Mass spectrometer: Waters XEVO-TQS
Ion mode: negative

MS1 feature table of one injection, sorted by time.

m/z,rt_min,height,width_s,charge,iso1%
256.462,5.71,1.5e6,32,-,-
93.208,5.71,1.3e6,16,-,-
232.903,5.75,1.6e6,42,-,-
233.224,5.75,1.3e6,40,-,-
450.814,5.75,1.2e6,40,-,-
134.823,5.75,9.9e5,18,-,-
168.755,5.80,1.4e6,45,-,-
124.131,5.80,1.2e6,29,-,-
256.526,5.80,1.1e6,11,-,-
270.867,5.80,1.1e6,18,-,-
123.747,5.80,1.0e6,45,-,-
451.326,5.84,1.4e6,58,-,-
240.842,5.84,1.2e6,18,-,-
241.162,5.84,1.2e6,26,-,-
92.823,5.84,1.1e6,40,-,-
340.773,5.84,1.0e6,29,-,-
154.606,5.84,1.0e6,18,-,-
266.769,5.89,1.1e6,32,-,-
118.689,5.89,9.8e5,18,-,-
198.525,5.89,7.1e5,26,-,-
200.637,5.93,1.5e6,21,-,-
150.445,5.93,1.5e6,24,-,-
89.046,5.93,1.4e6,40,-,-
172.404,5.93,1.3e6,37,-,-
477.763,5.93,1.2e6,32,-,-
154.862,5.93,1.1e6,40,-,-
268.754,5.93,9.4e5,24,-,-
266.833,5.93,8.3e5,47,-,-
197.052,5.97,1.2e6,34,-,-
240.650,5.97,1.1e6,26,-,-
152.237,5.97,9.6e5,24,-,-
184.760,5.97,8.6e5,18,-,-
187.129,6.02,1.5e6,24,-,-
186.873,6.02,1.5e6,26,-,-
240.906,6.02,1.5e6,18,-,-
451.262,6.02,1.4e6,63,-,-
118.625,6.02,1.2e6,34,-,-
125.988,6.02,1.2e6,18,-,-
125.668,6.02,1.0e6,24,-,-
123.939,6.06,1.7e6,50,-,-
292.825,6.06,1.6e6,37,-,-
451.134,6.06,1.5e6,69,-,-
174.069,6.06,1.2e6,24,-,-
256.270,6.06,1.0e6,40,-,-
478.723,6.06,8.0e5,26,-,-
123.619,6.10,1.6e6,40,-,-
146.667,6.10,1.4e6,29,-,-
146.475,6.10,1.4e6,24,-,-
241.098,6.10,1.3e6,16,-,-
88.918,6.10,1.2e6,50,-,-
157.167,6.10,1.0e6,40,-,-
241.226,6.10,8.6e5,21,-,-
200.573,6.10,6.8e5,29,-,-
217.283,6.15,1.7e6,37,-,-
197.116,6.15,1.4e6,40,-,-
152.173,6.15,1.0e6,24,-,-
451.454,6.15,9.9e5,16,-,-
216.450,6.15,9.0e5,21,-,-
451.006,6.19,1.4e6,24,-,-
232.647,6.19,1.3e6,29,-,-
121.378,6.19,1.1e6,24,-,-
499.015,6.19,1.1e6,18,-,-
95.320,6.19,1.1e6,32,-,-
197.244,6.19,9.0e5,53,-,-
236.937,6.19,8.3e5,21,-,-
252.813,6.19,7.7e5,16,-,-
292.697,6.24,1.1e6,21,-,-
156.527,6.24,1.0e6,26,-,-
284.118,6.24,8.9e5,18,-,-
89.174,6.28,1.3e6,37,-,-
146.731,6.28,1.3e6,58,-,-
498.951,6.28,1.2e6,24,-,-
155.118,6.28,1.2e6,26,-,-
267.218,6.28,1.1e6,16,-,-
140.457,6.28,9.4e5,32,-,-
196.604,6.28,8.3e5,37,-,-
136.680,6.32,1.6e6,24,-,-
232.967,6.32,1.5e6,42,-,-
173.300,6.32,1.1e6,34,-,-
179.575,6.32,9.6e5,24,-,-
94.488,6.32,9.4e5,24,-,-
293.081,6.32,9.0e5,21,-,-
151.725,6.32,7.8e5,18,-,-
264.913,6.37,1.6e6,32,-,-
123.875,6.37,1.5e6,145,-,-
134.631,6.37,1.1e6,58,-,-
165.426,6.37,9.9e5,26,-,-
266.961,6.37,9.4e5,29,-,-
136.872,6.41,1.7e6,290,-,-
157.039,6.41,1.6e6,32,-,-
147.051,6.41,1.5e6,61,-,-
135.015,6.41,1.5e6,40,-,-
154.606,6.41,1.3e6,26,-,-
158.703,6.41,1.0e6,24,-,-
146.603,6.46,1.7e6,37,-,-
265.105,6.46,1.7e6,63,-,-
256.334,6.46,1.6e6,40,-,-
214.978,6.46,1.2e6,42,-,-
201.278,6.46,1.1e6,18,-,-
123.939,6.46,9.9e5,13,-,-
151.789,6.46,8.0e5,37,-,-
477.827,6.50,1.4e6,16,-,-
128.101,6.50,1.3e6,45,-,-
208.640,6.50,1.1e6,26,-,-
208.832,6.50,1.0e6,21,-,-
450.878,6.54,1.7e6,24,-,-
137.256,6.54,1.1e6,16,-,-
236.681,6.54,1.0e6,18,-,-
267.089,6.59,1.6e6,24,-,-
196.860,6.59,9.3e5,26,-,-
147.179,6.63,1.7e6,26,-,-
154.798,6.63,1.4e6,47,-,-
172.404,6.63,1.4e6,21,-,-
200.894,6.63,1.2e6,50,-,-
240.906,6.63,1.1e6,26,-,-
249.100,6.63,8.9e5,29,-,-
498.823,6.63,8.7e5,29,-,-
450.750,6.68,1.6e6,53,-,-
172.468,6.68,1.4e6,63,-,-
118.625,6.68,1.2e6,45,-,-
268.754,6.68,1.0e6,11,-,-
115.296,6.68,9.6e5,58,-,-
159.024,6.68,9.5e5,53,-,-
124.003,6.68,9.4e5,16,-,-
150.445,6.68,9.4e5,11,-,-
169.139,6.68,7.7e5,24,-,-
178.422,6.72,1.7e6,32,-,-
478.403,6.72,1.5e6,18,-,-
127.973,6.72,1.4e6,26,-,-
255.822,6.72,1.1e6,76,-,-
283.606,6.72,1.1e6,32,-,-
499.079,6.72,1.0e6,29,-,-
214.722,6.72,9.9e5,16,-,-
269.138,6.72,9.1e5,18,-,-
265.233,6.76,1.7e6,50,-,-
119.329,6.76,1.6e6,37,-,-
174.773,6.76,1.4e6,26,-,-
451.326,6.76,1.2e6,18,-,-
451.070,6.76,1.0e6,16,-,-
118.689,6.76,9.7e5,26,-,-
264.721,6.81,1.7e6,37,-,-
160.688,6.81,1.1e6,16,-,-
266.769,6.81,9.8e5,34,-,-
266.705,6.81,9.0e5,24,-,-
121.314,6.85,1.7e6,32,-,-
201.086,6.85,1.6e6,61,-,-
195.132,6.85,1.5e6,97,-,-
256.206,6.85,1.5e6,47,-,-
499.143,6.85,1.4e6,45,-,-
95.320,6.85,1.1e6,21,-,-
155.054,6.85,1.1e6,71,-,-
256.270,6.85,9.5e5,24,-,-
194.491,6.90,1.3e6,42,-,-
154.990,6.90,1.1e6,18,-,-
135.975,6.90,9.4e5,29,-,-
227.206,6.90,7.1e5,26,-,-
146.667,6.94,1.4e6,29,-,-
201.278,6.94,1.4e6,16,-,-
498.695,6.94,1.0e6,61,-,-
88.790,6.94,9.5e5,24,-,-
248.972,6.94,9.3e5,21,-,-
200.829,6.98,1.3e6,21,-,-
268.818,6.98,1.0e6,45,-,-
155.182,7.03,1.6e6,42,-,-
256.142,7.03,1.5e6,16,-,-
478.531,7.03,1.4e6,21,-,-
136.552,7.03,1.1e6,32,-,-
232.775,7.03,1.1e6,45,-,-
61.451,7.07,1.7e6,11,-,-
232.711,7.07,1.5e6,24,-,-
154.670,7.07,1.4e6,58,-,-
498.631,7.07,1.4e6,16,-,-
160.624,7.07,9.3e5,40,-,-
118.881,7.11,1.4e6,74,-,-
125.604,7.11,1.0e6,21,-,-
158.960,7.11,8.7e5,34,-,-
266.961,7.16,1.5e6,34,-,-
150.445,7.16,9.8e5,18,-,-
201.214,7.20,1.7e6,26,-,-
236.745,7.20,1.7e6,16,-,-
236.425,7.20,1.6e6,16,-,-
208.832,7.20,1.6e6,16,-,-
128.101,7.20,1.6e6,29,-,-
157.167,7.20,1.6e6,47,-,-
208.960,7.20,1.5e6,16,-,-
125.924,7.20,1.5e6,29,-,-
239.625,7.20,1.4e6,21,-,-
238.601,7.20,1.3e6,32,-,-
264.657,7.20,1.3e6,29,-,-
240.010,7.20,1.1e6,24,-,-
240.394,7.25,1.6e6,21,-,-
123.939,7.25,1.4e6,29,-,-
203.006,7.25,1.3e6,71,-,-
238.089,7.25,1.2e6,21,-,-
116.448,7.25,1.2e6,76,-,-
312.670,7.25,1.1e6,21,-,-
238.729,7.25,1.1e6,26,-,-
209.024,7.25,9.3e5,18,-,-
134.887,7.29,1.7e6,40,-,-
255.950,7.29,1.5e6,26,-,-
